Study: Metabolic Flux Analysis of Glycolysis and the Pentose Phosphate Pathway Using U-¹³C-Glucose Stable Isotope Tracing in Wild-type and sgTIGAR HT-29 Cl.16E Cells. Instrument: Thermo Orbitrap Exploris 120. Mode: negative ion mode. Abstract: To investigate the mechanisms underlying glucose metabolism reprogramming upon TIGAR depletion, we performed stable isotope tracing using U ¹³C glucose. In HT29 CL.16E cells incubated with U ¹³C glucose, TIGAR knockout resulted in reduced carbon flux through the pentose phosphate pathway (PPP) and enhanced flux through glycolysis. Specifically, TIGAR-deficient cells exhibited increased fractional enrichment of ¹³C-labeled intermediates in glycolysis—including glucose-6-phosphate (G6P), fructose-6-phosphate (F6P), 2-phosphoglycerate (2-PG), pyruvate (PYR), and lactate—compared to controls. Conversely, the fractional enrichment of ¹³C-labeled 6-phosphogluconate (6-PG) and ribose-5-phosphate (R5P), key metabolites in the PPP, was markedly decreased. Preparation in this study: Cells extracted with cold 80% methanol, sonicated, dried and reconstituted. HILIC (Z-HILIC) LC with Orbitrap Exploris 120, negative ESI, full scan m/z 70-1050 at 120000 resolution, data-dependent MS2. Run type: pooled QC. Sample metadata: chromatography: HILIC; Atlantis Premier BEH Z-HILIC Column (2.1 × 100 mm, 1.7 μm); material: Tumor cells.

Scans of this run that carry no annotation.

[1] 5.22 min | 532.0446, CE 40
202.0788|100
203.0870|96
201.0718|34
134.0474|33
368.0381|9
78.9590|5
450.0415|5
201.0247|4
333.8646|3
211.0036|3
86.8977|3

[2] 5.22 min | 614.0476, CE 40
203.0868|100
202.0788|97
201.0711|41
134.0471|25
78.9593|7
472.0240|6
120.8817|3
62.0206|3
220.8871|3

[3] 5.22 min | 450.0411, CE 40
202.0788|100
203.0866|89
134.0473|35
201.0716|32
368.0384|14
78.9592|12
211.0014|5
61.9885|4
203.0512|3
52.0015|3
118.9766|3

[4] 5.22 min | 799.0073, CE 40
202.0788|100
203.0870|95
201.0713|41
117.0047|9
199.0076|7
470.9969|7
306.9903|4
465.1348|4
59.0140|4
217.0904|3
284.8726|3
124.0955|3

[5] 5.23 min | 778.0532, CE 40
202.0788|100
203.0871|82
201.0706|33
134.0473|11
202.1029|5
59.0141|4
203.0513|4
540.1371|3
78.8805|3
417.6903|3
188.9229|3

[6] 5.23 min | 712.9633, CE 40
202.0788|100
203.0872|86
201.0716|33
59.0141|6
246.9833|4
195.9218|3
61.9882|3
164.7989|3
133.1109|3
201.0246|3

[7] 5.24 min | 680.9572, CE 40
202.0788|100
203.0870|79
201.0712|36
270.9431|4
487.7718|4
434.9453|3
352.9465|3
56.9114|3
487.9838|3
424.6541|3

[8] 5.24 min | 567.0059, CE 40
202.0788|100
203.0874|81
201.0715|41
59.0140|8
141.0174|5
78.9595|4
222.9354|3
172.7931|3

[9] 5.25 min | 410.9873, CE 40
202.0788|100
203.0870|82
201.0720|37
246.9819|35
59.0140|35
141.0172|28
328.9835|5
228.0691|3

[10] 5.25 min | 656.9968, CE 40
202.0788|100
203.0873|89
201.0711|35
246.9818|24
141.0165|17
328.9834|17
59.0139|15
410.9892|12
203.0515|4
164.9767|4
82.0294|3
159.0447|3

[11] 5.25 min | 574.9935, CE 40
202.0788|100
203.0873|93
201.0718|40
246.9813|21
328.9833|21
59.0140|18
141.0175|15
410.9876|4
318.8853|3
192.1276|3
325.3226|3

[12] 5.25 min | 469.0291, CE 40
202.0788|100
203.0873|92
141.0172|44
59.0140|38
201.0717|35
304.9427|5
223.0212|4
201.0285|4
